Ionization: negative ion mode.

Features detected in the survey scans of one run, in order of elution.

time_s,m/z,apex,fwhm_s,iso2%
892,134.866,6.8e0,7,-
893,242.867,1.9e1,7,-
894,167.880,1.2e1,11,-
894,148.898,8.1e0,8,-
895,178.846,2.2e1,8,-
895,200.895,1.9e1,10,-
895,637.141,1.1e1,9,-
896,198.895,1.6e1,16,-
896,237.868,6.6e0,9,-
897,485.282,2.1e1,18,-
897,174.860,1.5e1,5,-
897,259.821,1.1e1,10,-
897,102.933,8.1e0,13,-
897,691.547,6.1e0,11,-
898,353.205,2.5e1,15,-
898,142.888,1.6e1,11,-
898,123.905,1.3e1,17,-
899,925.244,2.3e1,9,-
899,260.820,1.5e1,12,-
901,340.790,6.1e0,9,-
902,125.900,1.2e1,11,-
902,180.859,9.6e0,10,-
902,180.837,9.1e0,9,-
904,118.927,2.0e1,18,-
904,789.202,1.0e1,10,-
904,457.326,9.1e0,6,-
905,158.891,2.0e1,7,-
905,125.929,1.1e1,13,-
907,156.898,2.3e1,12,-
908,143.900,2.0e1,14,-
908,237.872,1.3e1,11,-
908,190.893,1.3e1,11,-
909,134.864,5.1e0,11,-
910,201.851,1.0e1,7,-
910,125.905,5.5e0,6,-
911,174.864,1.2e1,6,-
911,1001.284,1.0e1,5,-
913,259.820,2.0e1,12,-
913,262.817,1.6e1,10,-
913,145.903,1.5e1,10,-
913,638.152,5.1e0,8,-
914,293.178,1.4e1,16,-
914,176.842,1.1e1,9,-
915,425.270,6.6e0,11,-
916,486.288,1.2e1,12,-
916,234.871,1.2e1,15,-
917,167.879,1.5e1,28,-
917,517.144,5.1e0,8,-
918,169.878,2.2e1,29,-
918,123.904,1.8e1,4,-
918,118.928,1.3e1,16,-
918,927.223,7.1e0,8,-
919,148.899,1.4e1,14,-
919,501.147,5.1e0,10,-
920,146.896,2.6e1,6,-
921,188.890,1.0e1,13,-
922,240.870,2.2e1,20,-
922,353.203,1.2e1,13,-
922,256.816,1.1e1,7,-
923,174.868,1.3e1,12,-
924,134.897,2.0e1,17,-
925,926.231,1.8e1,13,-
925,715.179,1.0e1,9,-
925,267.780,7.5e0,12,-
926,113.926,1.6e1,17,-
926,125.926,1.1e1,10,-
927,143.900,2.4e1,19,-
927,125.901,1.2e1,7,-
927,145.898,1.1e1,8,-
928,140.899,1.9e1,7,-
928,503.142,8.1e0,5,-
929,188.885,8.1e0,9,-
931,260.817,1.8e1,11,-
931,182.992,8.1e0,6,-
932,714.179,2.5e1,19,-
932,199.852,1.8e1,40,-
932,237.866,9.7e0,7,-
932,261.822,8.1e0,6,-
934,262.814,1.5e1,7,-
934,125.899,1.3e1,8,-
935,125.931,1.2e1,12,-
935,223.800,8.1e0,10,-
935,246.827,6.2e0,6,-
936,180.852,1.8e1,10,-
936,637.148,1.5e1,14,-
936,140.903,1.4e1,20,-
937,216.852,1.5e1,10,-
937,475.169,1.0e1,7,-
937,715.188,9.1e0,14,-
939,158.897,2.6e1,8,-
939,714.194,2.1e1,14,-
939,790.210,8.1e0,12,-
940,164.894,2.4e1,13,-
940,136.892,1.1e1,10,-
940,132.924,9.1e0,7,-
941,148.899,1.0e1,17,-
942,325.185,2.4e1,30,-
942,101.933,2.2e1,14,-
942,599.399,8.1e0,7,-
942,741.501,8.1e0,8,-
943,156.897,2.5e1,18,-
943,927.243,1.4e1,15,-
944,123.903,1.2e1,6,-
945,485.276,2.4e1,10,-
946,805.210,1.0e1,6,-
947,234.820,1.3e1,8,-
947,425.256,7.1e0,9,-
948,134.896,2.3e1,23,-
948,148.904,1.0e1,13,-
949,143.898,1.5e1,8,-
949,145.900,1.2e1,23,-
949,243.817,1.0e1,10,-
949,144.924,1.0e1,12,-
950,981.244,7.1e0,6,-
951,136.889,1.2e1,5,-
951,132.866,7.1e0,7,-
952,240.872,1.7e1,13,-
952,1002.277,8.1e0,8,-
952,948.207,5.1e0,8,-
953,176.847,2.1e1,20,-
953,246.823,1.0e1,11,-
953,132.928,7.5e0,15,-
954,114.933,1.7e1,5,-
954,569.365,5.1e0,12,-
955,805.217,8.6e0,4,-
955,135.898,7.4e0,15,-
955,188.883,7.1e0,7,-
957,125.900,1.3e1,16,-
957,123.903,1.1e1,8,-
958,144.890,2.1e1,16,-
958,293.177,1.4e1,11,-
958,256.817,9.1e0,9,-
958,217.848,4.1e0,11,-
959,169.879,1.6e1,28,-
959,245.820,1.1e1,11,-
959,260.822,9.8e0,7,-
960,143.897,1.3e1,14,-
960,425.368,1.3e1,10,-
960,132.869,6.1e0,9,-
961,236.825,1.2e1,7,-
961,140.901,9.1e0,11,-
961,169.989,6.1e0,11,-
962,637.152,1.5e1,7,-
962,569.365,5.1e0,12,-
963,160.895,2.3e1,23,-
963,485.280,2.2e1,7,-
963,234.819,1.7e1,10,-
963,132.924,8.1e0,6,-
963,248.824,4.1e0,5,-
965,180.843,1.5e1,7,-
965,218.823,1.3e1,8,-
965,433.332,1.3e1,7,-
965,381.729,4.1e0,9,-
967,161.890,2.1e1,10,-
967,789.190,1.0e1,10,-
967,1001.264,8.1e0,12,-
967,187.887,6.1e0,8,-
968,714.184,2.1e1,20,-
969,311.171,6.1e0,8,-
970,425.098,8.1e0,6,-
971,156.897,1.6e1,6,-
971,132.927,1.1e1,5,-
971,184.859,8.1e0,5,-
972,142.890,1.7e1,18,-
972,114.935,1.4e1,15,-
972,123.900,9.1e0,10,-
972,197.853,5.1e0,8,-
973,134.866,5.7e0,6,-
973,125.926,5.1e0,9,-
974,178.845,2.5e1,33,-
974,219.980,1.0e1,8,-
974,220.822,7.1e0,10,-
975,169.987,8.3e0,11,-
975,274.793,4.1e0,7,-
976,293.183,1.3e1,23,-
976,123.905,1.0e1,8,-
976,385.708,7.1e0,7,-
977,159.893,2.3e1,9,-
977,293.176,1.4e1,12,-
977,169.875,1.1e1,12,-
977,145.900,9.1e0,6,-
978,118.928,1.1e1,11,-
978,613.400,8.1e0,9,-
979,425.365,1.9e1,7,-
979,159.890,1.6e1,11,-
979,125.931,1.2e1,14,-
979,655.442,1.2e1,8,-
979,140.896,1.0e1,17,-
979,242.821,1.0e1,7,-
979,122.973,4.1e0,6,-
981,219.828,5.1e0,8,-
982,158.898,1.9e1,5,-
982,102.932,1.2e1,10,-
982,667.536,9.1e0,6,-
983,134.895,2.4e1,22,-
983,384.714,1.9e1,12,-
983,176.849,1.8e1,11,-
983,236.819,1.4e1,7,-
983,245.815,7.2e0,13,-
984,714.195,1.6e1,18,-
984,156.899,1.4e1,5,-
984,219.986,9.7e0,7,-
984,1001.269,9.1e0,9,-
984,202.861,7.1e0,10,-
984,197.855,7.1e0,8,-
985,161.892,1.8e1,14,-
985,325.178,1.7e1,8,-
985,164.897,1.1e1,8,-
987,240.870,8.1e0,5,-
989,381.713,1.7e1,6,-
989,132.868,7.1e0,6,-
990,118.930,1.2e1,11,-
990,123.901,7.1e0,9,-
990,1001.220,5.1e0,8,-
991,134.897,2.2e1,5,-
991,156.894,1.4e1,7,-
992,160.895,1.6e1,10,-
992,283.785,1.2e1,6,-
992,299.775,1.2e1,14,-
992,197.852,1.0e1,12,-
992,148.901,8.1e0,6,-
992,135.899,6.1e0,8,-
993,384.708,2.3e1,18,-
993,161.894,1.7e1,16,-
993,136.894,1.1e1,19,-
994,144.884,2.2e1,23,-
995,198.869,1.2e1,7,-
995,385.709,1.1e1,7,-
995,140.901,9.1e0,10,-
995,300.777,8.1e0,8,-
996,245.819,9.1e0,8,-
996,143.901,6.4e0,11,-
996,128.034,4.1e0,7,-
997,293.180,1.6e1,12,-
1000,134.898,1.3e1,7,-
1000,167.878,1.3e1,29,-
1000,202.860,1.1e1,8,-
1001,162.898,1.7e1,8,-
1001,164.894,1.1e1,7,-
1001,258.976,5.1e0,10,-
1002,301.779,4.1e0,12,-
1003,483.634,1.1e1,5,-
1005,216.852,1.3e1,21,-
1005,326.198,7.2e0,9,-
1006,265.147,7.1e0,14,-
1006,143.898,6.7e0,12,-
1007,114.936,1.1e1,21,-
1007,125.925,6.1e0,10,-
1008,397.226,1.5e1,34,-
1009,134.894,1.1e1,9,-
1009,118.926,9.2e0,12,-
1009,125.930,6.1e0,8,-
1009,245.819,5.1e0,8,-
1009,382.713,5.1e0,10,-
1010,162.892,1.7e1,20,-
1010,159.892,1.4e1,31,-
1010,164.896,9.4e0,5,-
1010,790.206,5.1e0,7,-
1012,283.781,1.3e1,10,-
1012,280.776,4.1e0,6,-
1013,234.820,1.1e1,12,-
1014,178.840,1.1e1,5,-
1014,234.814,9.1e0,8,-
1015,169.880,1.7e1,10,-
1015,161.890,1.2e1,11,-
1016,947.195,3.0e0,9,-
1017,284.784,8.1e0,8,-
1018,517.118,8.9e0,8,-
1019,176.846,1.0e1,11,-
1019,278.989,8.1e0,8,-
1020,114.932,8.1e0,29,-
1020,259.818,6.1e0,9,-
1022,325.188,2.1e1,6,-
1022,198.865,1.3e1,16,-
1022,102.935,9.1e0,22,-
1022,1001.260,8.1e0,9,-
1022,789.200,6.1e0,7,-
1023,713.186,2.5e1,11,-
1023,132.922,1.2e1,9,-
1023,180.842,1.0e1,4,-
1023,805.211,6.1e0,8,-
1024,156.892,9.1e0,18,-
1024,136.894,9.1e0,9,-
1024,245.828,7.1e0,6,-
1025,927.232,1.4e1,13,-
1026,184.864,2.3e1,23,-
1026,135.905,1.2e1,8,-
1026,144.929,8.1e0,16,-
1027,653.491,8.1e0,9,-
1027,102.930,8.1e0,11,-
1027,197.852,6.1e0,11,-
1027,398.234,5.1e0,9,-
1028,162.897,1.0e1,6,-
1029,384.706,2.2e1,6,-
1029,169.988,1.3e1,19,-
1029,130.993,5.1e0,9,-
1029,681.591,3.0e0,11,-
1031,132.927,1.6e1,5,-
1031,160.894,1.2e1,12,-
1031,158.891,9.1e0,9,-
1031,278.993,9.1e0,8,-
1031,125.930,8.1e0,17,-
1031,1002.251,7.1e0,11,-
1032,118.929,7.1e0,7,-
1032,180.983,5.1e0,12,-
1033,135.900,1.2e1,16,-
1033,132.923,1.1e1,16,-
1034,714.188,1.7e1,16,-
1035,113.993,9.1e0,8,-
1035,242.814,7.1e0,12,-
1036,180.836,9.1e0,10,-
1036,164.895,8.9e0,5,-
1037,137.900,5.1e0,10,-
1040,384.711,1.5e1,11,-
1040,118.924,7.5e0,5,-
1040,309.174,4.1e0,11,-
1040,947.135,3.0e0,9,-
1042,926.228,2.2e1,15,-
1043,114.935,8.1e0,9,-
1043,682.511,6.1e0,8,-
1043,1002.270,5.1e0,14,-
1044,169.986,2.0e1,7,-
1045,140.900,3.0e0,7,-
1046,184.867,1.2e1,6,-
1047,134.894,1.5e1,18,-
1047,176.844,1.3e1,7,-
1047,142.886,1.0e1,11,-
1047,185.862,6.1e0,6,-
1047,397.360,3.0e0,9,-
1048,162.892,1.4e1,10,-
1048,118.928,9.1e0,17,-
1048,501.129,6.1e0,7,-
1048,723.591,6.1e0,9,-
1049,244.811,7.1e0,7,-
1049,197.856,6.1e0,11,-
1051,667.514,2.0e1,11,-
1051,180.838,1.5e1,5,-
1051,135.903,1.1e1,9,-
1052,202.862,1.1e1,5,-
1053,162.896,1.8e1,12,-
1053,159.891,1.4e1,4,-
1053,219.981,1.2e1,13,-
1053,517.131,6.8e0,6,-
1055,113.928,2.1e1,9,-
1056,763.588,5.1e0,7,-
1057,176.844,2.1e1,7,-
1057,692.538,7.1e0,11,-
1058,695.560,1.7e1,8,-
1059,167.877,2.5e1,19,-
1059,171.878,8.8e0,8,-
1059,339.198,6.1e0,8,-
1060,144.882,2.3e1,24,-
1061,626.868,1.5e1,8,-
1061,947.204,1.3e1,6,-
1062,537.895,1.2e1,8,-
1062,496.941,8.6e0,9,-
1063,129.975,1.9e1,10,-
1063,558.890,1.4e1,7,-
1064,536.873,2.3e1,4,-
1064,180.974,2.2e1,9,-
1064,713.189,2.1e1,11,-
1064,604.867,2.1e1,6,-
1064,927.229,1.0e1,7,-
1064,778.838,8.7e0,6,-
1065,468.907,1.7e1,4,-
1065,125.928,8.1e0,6,-
1066,114.936,1.6e1,9,-
1070,116.930,2.2e1,6,-
1076,122.969,2.4e1,11,-
1077,500.788,1.6e1,5,-
1078,350.858,2.4e1,12,-
1078,734.539,1.6e1,8,-
1079,353.852,2.2e1,8,-
1079,136.911,1.6e1,8,-
1081,330.769,2.0e1,16,-
1081,706.551,1.6e1,10,-
1082,492.672,2.6e1,10,-
1082,214.824,1.8e1,15,-
1082,184.890,1.4e1,6,-
1083,278.858,2.0e1,16,-
1084,145.901,1.7e1,6,-
1084,192.886,1.6e1,7,-
1084,186.886,1.5e1,7,-
1085,188.888,2.4e1,11,-
1085,142.899,2.0e1,12,-
1085,235.925,1.5e1,9,-
1086,216.827,2.3e1,28,-
1086,434.659,1.8e1,12,-
1086,468.656,1.2e1,5,-
1087,357.710,2.5e1,13,-
1087,259.826,2.2e1,17,-
1087,103.923,2.0e1,11,-
1087,356.718,2.0e1,13,-
1087,756.498,1.7e1,8,-
1087,187.889,1.6e1,13,-
1088,646.605,1.9e1,6,-
1088,247.816,1.6e1,19,-
1088,504.622,1.4e1,10,-
1088,726.577,1.4e1,7,-
1089,601.588,2.5e1,4,-
